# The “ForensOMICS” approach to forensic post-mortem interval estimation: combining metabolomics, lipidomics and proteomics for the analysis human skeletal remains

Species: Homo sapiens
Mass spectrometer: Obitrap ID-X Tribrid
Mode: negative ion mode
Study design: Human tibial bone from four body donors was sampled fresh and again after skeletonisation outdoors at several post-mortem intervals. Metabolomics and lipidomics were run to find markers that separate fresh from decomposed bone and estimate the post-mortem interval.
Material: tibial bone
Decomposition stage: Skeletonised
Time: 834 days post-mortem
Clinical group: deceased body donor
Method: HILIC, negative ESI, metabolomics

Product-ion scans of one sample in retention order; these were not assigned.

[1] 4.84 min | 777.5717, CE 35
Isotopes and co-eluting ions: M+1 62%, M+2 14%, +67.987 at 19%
#Ion m/z|rel. int.
130.087|6
168.113|6
186.124|4
322.309|5
391.331|5
425.273|6
474.404|39
492.414|39
522.425|19
731.566|100

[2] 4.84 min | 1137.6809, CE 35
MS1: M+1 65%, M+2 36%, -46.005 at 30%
#Ion m/z|rel. int.
259.277|13
260.073|14
312.833|16
466.205|13
547.987|14
591.225|13
689.467|13
933.359|15
1047.649|25
1091.676|100

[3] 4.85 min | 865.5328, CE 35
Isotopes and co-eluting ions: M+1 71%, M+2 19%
#Ion m/z|rel. int.
100.933|63
115.920|32
158.974|100
404.342|32
541.110|31
565.078|35
570.859|34
731.664|38
773.890|32
777.555|34

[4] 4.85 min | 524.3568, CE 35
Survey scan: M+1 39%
#Ion m/z|rel. int.
78.921|94
85.954|75
109.026|77
140.942|78
146.945|84
195.137|82
220.762|81
261.942|88
371.159|90
477.171|100

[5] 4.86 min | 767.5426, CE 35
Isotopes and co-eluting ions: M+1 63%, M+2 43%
#Ion m/z|rel. int.
130.087|8
168.113|11
273.071|9
304.293|8
474.404|54
492.415|50
504.774|9
522.424|16
731.566|100
767.542|70

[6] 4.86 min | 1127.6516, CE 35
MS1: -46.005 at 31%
#Ion m/z|rel. int.
197.797|10
265.062|12
335.042|12
550.267|12
582.651|13
640.255|15
718.920|12
1047.648|42
1084.011|12
1091.675|100

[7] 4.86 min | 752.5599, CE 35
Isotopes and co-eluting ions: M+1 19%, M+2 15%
#Ion m/z|rel. int.
116.071|8
302.347|8
369.423|7
475.412|8
489.424|26
507.430|16
565.940|8
670.895|8
691.529|8
718.555|100

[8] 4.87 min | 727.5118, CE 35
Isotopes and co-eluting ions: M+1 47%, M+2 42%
#Ion m/z|rel. int.
112.986|8
116.072|11
186.125|6
333.295|4
397.246|8
462.408|35
480.419|42
510.429|11
691.540|100
727.517|79

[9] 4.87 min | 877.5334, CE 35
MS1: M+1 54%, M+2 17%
#Ion m/z|rel. int.
100.933|72
115.920|50
151.103|6
158.975|100
219.800|7
257.113|9
297.931|7
377.109|8
454.911|8
725.997|8

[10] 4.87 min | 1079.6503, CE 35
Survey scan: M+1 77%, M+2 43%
#Ion m/z|rel. int.
175.795|21
195.186|24
197.806|23
205.881|22
212.084|25
247.285|23
367.310|24
784.153|25
999.650|46
1043.674|100

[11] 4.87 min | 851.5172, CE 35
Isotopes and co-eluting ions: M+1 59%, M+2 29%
#Ion m/z|rel. int.
100.933|69
115.920|39
141.974|7
158.975|100
202.049|6
312.380|7
330.906|7
465.451|8
468.410|8
550.983|8

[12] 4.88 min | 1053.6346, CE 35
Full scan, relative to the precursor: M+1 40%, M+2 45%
#Ion m/z|rel. int.
107.009|22
112.859|18
133.946|23
145.819|23
239.280|30
465.129|35
899.734|34
1017.658|100

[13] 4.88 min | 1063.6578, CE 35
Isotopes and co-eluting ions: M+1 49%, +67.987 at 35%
#Ion m/z|rel. int.
110.014|16
145.880|18
215.848|27
299.064|22
392.177|23
398.356|25
424.414|22
448.485|24
827.558|26
1017.649|100

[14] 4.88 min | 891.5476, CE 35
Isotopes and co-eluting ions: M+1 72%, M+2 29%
#Ion m/z|rel. int.
100.933|89
115.920|32
158.974|100
198.061|21
242.924|23
257.903|21
417.676|20
448.792|22
495.753|22
611.812|23

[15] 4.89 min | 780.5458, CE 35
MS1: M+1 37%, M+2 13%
#Ion m/z|rel. int.
152.902|39
289.980|55
355.691|48
361.830|48
417.683|49
551.148|54
717.542|59
734.577|82
764.632|46
780.547|100

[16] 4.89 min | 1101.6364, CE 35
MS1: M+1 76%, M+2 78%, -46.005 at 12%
#Ion m/z|rel. int.
133.929|6
193.877|6
239.282|6
287.936|7
466.208|9
829.594|7
1002.472|8
1021.634|19
1065.658|100
1079.737|7

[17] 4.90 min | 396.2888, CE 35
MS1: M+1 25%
#Ion m/z|rel. int.
79.978|7
101.007|6
115.018|8
116.050|100
117.053|30
185.134|7
260.872|23
351.083|10
351.361|17

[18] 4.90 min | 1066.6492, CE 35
#Ion m/z|rel. int.
110.120|11
120.941|13
124.846|14
144.111|12
272.133|15
315.311|17
468.047|22
987.651|42
1031.673|100
1062.898|22

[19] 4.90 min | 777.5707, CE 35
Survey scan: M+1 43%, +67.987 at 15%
#Ion m/z|rel. int.
130.086|8
168.113|11
186.124|6
391.332|4
425.276|6
474.404|44
492.414|34
522.424|17
692.538|8
731.566|100

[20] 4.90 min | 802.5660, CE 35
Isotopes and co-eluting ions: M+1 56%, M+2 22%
#Ion m/z|rel. int.
162.006|7
246.867|7
397.244|14
438.910|8
486.014|8
488.420|34
506.430|31
536.441|27
717.551|100
732.278|9

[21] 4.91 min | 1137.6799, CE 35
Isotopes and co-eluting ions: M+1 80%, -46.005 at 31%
#Ion m/z|rel. int.
208.026|21
221.863|21
315.968|22
331.041|24
549.043|23
609.965|23
652.430|27
749.132|30
1048.655|49
1092.677|100

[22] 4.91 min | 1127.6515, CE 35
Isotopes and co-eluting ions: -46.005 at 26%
#Ion m/z|rel. int.
154.916|9
216.795|10
220.966|9
387.450|11
427.685|12
455.116|11
474.771|11
713.711|11
1047.648|30
1091.676|100

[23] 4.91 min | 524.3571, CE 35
#Ion m/z|rel. int.
124.044|81
128.125|78
225.995|84
312.197|100
345.161|85
491.970|100

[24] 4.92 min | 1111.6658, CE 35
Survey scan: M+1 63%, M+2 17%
#Ion m/z|rel. int.
119.038|6
227.928|10
519.245|10
536.249|20
1021.634|38
1031.017|11
1065.659|100

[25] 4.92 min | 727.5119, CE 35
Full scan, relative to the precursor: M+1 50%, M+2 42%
#Ion m/z|rel. int.
116.072|6
168.115|6
186.125|5
310.311|5
397.246|8
462.408|32
480.419|38
510.431|10
691.541|100
727.518|61

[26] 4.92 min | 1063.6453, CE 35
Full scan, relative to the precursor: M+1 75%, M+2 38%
#Ion m/z|rel. int.
113.074|4
127.091|3
136.081|4
236.104|6
258.238|4
554.238|7
783.383|6
850.548|5
1011.279|4
1017.639|100

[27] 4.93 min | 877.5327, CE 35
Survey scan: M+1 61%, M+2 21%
#Ion m/z|rel. int.
99.925|6
100.933|79
115.920|47
153.113|3
157.954|3
158.974|100
314.196|4
413.039|5
508.913|5
633.156|5

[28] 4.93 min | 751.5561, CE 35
#Ion m/z|rel. int.
164.070|51
177.063|50
184.858|45
200.053|55
259.992|56
324.783|58
359.016|58
457.728|56
474.057|54
705.548|100

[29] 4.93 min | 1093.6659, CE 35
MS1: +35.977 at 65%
#Ion m/z|rel. int.
196.825|9
310.721|9
352.035|13
418.207|19
440.694|9
521.348|9
550.265|14
565.362|9
1013.666|38
1057.690|100

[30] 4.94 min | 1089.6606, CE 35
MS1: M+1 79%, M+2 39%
#Ion m/z|rel. int.
115.965|3
335.153|3
365.159|4
554.239|4
582.422|4
697.331|4
711.485|4
876.556|4
1005.912|3
1043.655|100

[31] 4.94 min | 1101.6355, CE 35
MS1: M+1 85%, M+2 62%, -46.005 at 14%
#Ion m/z|rel. int.
214.223|7
466.209|9
536.249|14
588.793|7
725.320|7
819.601|8
847.446|7
945.912|7
1021.633|28
1065.660|100

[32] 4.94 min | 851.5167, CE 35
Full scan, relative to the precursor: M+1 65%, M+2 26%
#Ion m/z|rel. int.
89.972|4
100.933|83
107.024|9
115.920|41
124.138|7
158.974|100
183.177|10
347.696|9
527.810|11
659.313|10

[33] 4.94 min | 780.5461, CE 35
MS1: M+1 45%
#Ion m/z|rel. int.
86.912|12
125.941|20
127.979|21
147.183|29
206.815|27
222.874|25
506.427|34
717.549|80
780.545|100

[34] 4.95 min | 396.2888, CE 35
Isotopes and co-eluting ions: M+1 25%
#Ion m/z|rel. int.
116.050|38
173.406|4
396.289|100

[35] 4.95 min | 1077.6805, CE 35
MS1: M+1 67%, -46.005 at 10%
#Ion m/z|rel. int.
418.207|20
466.551|8
478.911|7
481.243|8
550.266|9
691.345|9
707.705|8
969.638|9
987.651|51
1031.675|100

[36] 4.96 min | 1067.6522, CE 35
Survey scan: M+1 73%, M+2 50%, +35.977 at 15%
#Ion m/z|rel. int.
172.108|4
214.118|4
418.207|11
550.264|6
691.341|7
881.812|5
969.645|6
987.649|36
1031.675|100
1067.640|4

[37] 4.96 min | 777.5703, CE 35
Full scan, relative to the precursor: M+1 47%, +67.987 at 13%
#Ion m/z|rel. int.
186.123|17
300.769|11
339.057|10
474.404|46
492.415|45
522.425|19
541.700|10
692.538|28
731.566|100
767.453|11

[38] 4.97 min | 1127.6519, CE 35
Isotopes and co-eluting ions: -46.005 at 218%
#Ion m/z|rel. int.
106.074|20
107.040|29
124.850|32
137.091|28
181.231|34
295.297|40
480.055|38
771.210|41
771.306|39
1091.668|100

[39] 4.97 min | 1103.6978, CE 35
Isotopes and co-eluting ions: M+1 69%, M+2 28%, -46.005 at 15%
#Ion m/z|rel. int.
262.761|8
404.078|8
434.437|7
508.355|7
536.250|9
733.068|8
1013.665|49
1057.691|100
1065.662|18
1067.662|21

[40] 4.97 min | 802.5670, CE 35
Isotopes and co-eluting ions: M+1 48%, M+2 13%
#Ion m/z|rel. int.
173.226|19
186.990|17
210.881|17
488.419|50
504.949|19
506.433|45
717.551|100

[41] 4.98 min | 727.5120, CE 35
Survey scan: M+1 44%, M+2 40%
#Ion m/z|rel. int.
112.985|13
116.072|9
212.786|7
310.312|9
462.407|26
480.418|40
510.431|8
691.540|100
691.599|7
727.517|75

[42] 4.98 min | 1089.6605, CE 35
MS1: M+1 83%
#Ion m/z|rel. int.
365.159|4
582.424|4
697.333|4
711.485|5
876.563|7
1043.655|100

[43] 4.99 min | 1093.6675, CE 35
#Ion m/z|rel. int.
214.118|8
248.968|5
418.207|13
550.265|13
691.345|11
979.613|5
995.652|8
1008.936|5
1013.665|41
1057.691|100

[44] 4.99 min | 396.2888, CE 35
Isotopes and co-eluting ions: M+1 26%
#Ion m/z|rel. int.
109.113|1
116.050|36
275.694|1
304.846|1
396.289|100

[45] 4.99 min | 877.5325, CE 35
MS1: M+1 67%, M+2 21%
#Ion m/z|rel. int.
100.933|73
107.053|5
115.920|38
115.924|6
135.823|6
158.974|100
278.320|8
334.230|8
513.505|8
637.872|7

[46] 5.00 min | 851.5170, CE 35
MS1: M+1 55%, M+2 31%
#Ion m/z|rel. int.
100.933|87
115.920|53
155.966|40
158.975|100
187.095|41
214.849|48
280.324|49
690.205|49
720.493|52
727.261|49

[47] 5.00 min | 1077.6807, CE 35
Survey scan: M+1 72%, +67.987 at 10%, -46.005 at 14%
#Ion m/z|rel. int.
214.119|5
418.207|5
449.968|5
518.065|6
564.404|5
577.001|5
691.344|9
735.369|6
987.650|28
1031.675|100

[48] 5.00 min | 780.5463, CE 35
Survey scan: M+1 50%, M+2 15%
#Ion m/z|rel. int.
191.851|48
197.224|42
270.894|44
293.074|40
314.968|55
335.984|44
387.923|60
494.868|49
575.343|41
780.543|100

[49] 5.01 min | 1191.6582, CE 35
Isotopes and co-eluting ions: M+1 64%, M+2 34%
#Ion m/z|rel. int.
115.920|85
158.975|100
203.149|69
257.984|66
277.099|74
403.019|89
444.442|67
454.780|92
499.654|72
790.460|72

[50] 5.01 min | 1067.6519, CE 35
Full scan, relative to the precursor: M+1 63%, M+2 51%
#Ion m/z|rel. int.
214.118|4
418.207|9
550.265|7
691.341|4
735.367|4
969.636|5
987.649|42
1020.836|4
1031.676|100
1067.647|6

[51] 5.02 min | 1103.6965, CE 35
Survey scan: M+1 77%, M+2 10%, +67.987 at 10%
#Ion m/z|rel. int.
159.917|10
218.232|11
227.034|13
629.107|11
1013.664|49
1057.690|100
1066.521|13

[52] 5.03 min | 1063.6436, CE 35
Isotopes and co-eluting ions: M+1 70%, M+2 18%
#Ion m/z|rel. int.
113.074|3
289.304|3
425.181|4
523.731|4
554.236|4
610.599|3
685.471|6
711.006|3
1017.639|100

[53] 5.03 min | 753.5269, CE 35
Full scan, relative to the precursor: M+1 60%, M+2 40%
#Ion m/z|rel. int.
168.113|8
316.246|8
397.245|8
488.419|38
506.431|36
507.435|10
508.437|10
560.472|8
717.551|100
719.556|26

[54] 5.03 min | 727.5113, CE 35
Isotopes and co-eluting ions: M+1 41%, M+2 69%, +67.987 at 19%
#Ion m/z|rel. int.
105.858|23
112.985|45
176.899|23
189.092|26
220.178|24
231.048|24
570.940|29
691.541|100
727.518|80

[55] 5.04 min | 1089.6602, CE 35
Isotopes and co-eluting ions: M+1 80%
#Ion m/z|rel. int.
255.037|5
413.227|5
711.480|5
803.253|6
1043.658|100

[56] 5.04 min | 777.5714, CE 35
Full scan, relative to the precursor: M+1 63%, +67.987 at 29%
#Ion m/z|rel. int.
168.113|5
474.407|11
488.420|23
488.487|5
490.844|6
492.416|9
506.430|15
522.426|6
536.440|8
731.566|100

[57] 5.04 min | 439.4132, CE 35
#Ion m/z|rel. int.
113.989|43
124.922|37
124.929|40
166.923|48
199.169|83
221.941|40
252.216|43
271.815|39
405.001|33
439.413|100

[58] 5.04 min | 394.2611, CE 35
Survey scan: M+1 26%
#Ion m/z|rel. int.
71.924|24
107.099|29
116.050|100
168.094|22
191.945|38

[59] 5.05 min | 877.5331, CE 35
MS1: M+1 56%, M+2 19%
#Ion m/z|rel. int.
100.933|91
101.933|21
115.920|51
158.974|100
159.975|25
345.000|22
426.728|21
437.408|22
619.295|23
731.290|24

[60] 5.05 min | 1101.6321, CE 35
#Ion m/z|rel. int.
106.899|44
133.825|58
143.100|64
149.026|69
280.274|100
385.992|90
507.085|89
516.934|83
